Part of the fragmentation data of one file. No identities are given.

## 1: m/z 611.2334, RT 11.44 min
picco 171.0394: 528
picco 199.0401: 849
picco 200.0383: 112
picco 209.0949: 81
picco 219.0665: 343
picco 220.0719: 58
picco 231.0653: 1000
picco 232.0702: 172
picco 237.0885: 267
picco 238.0881: 56
picco 255.1052: 239
picco 269.1183: 245
picco 270.1263: 57
picco 287.1276: 561
picco 288.1330: 114
picco 325.1115: 66
picco 417.1552: 57
picco 449.1798: 412
picco 450.1856: 108
picco 470.0678: 112
picco 471.0739: 94
picco 611.2319: 150
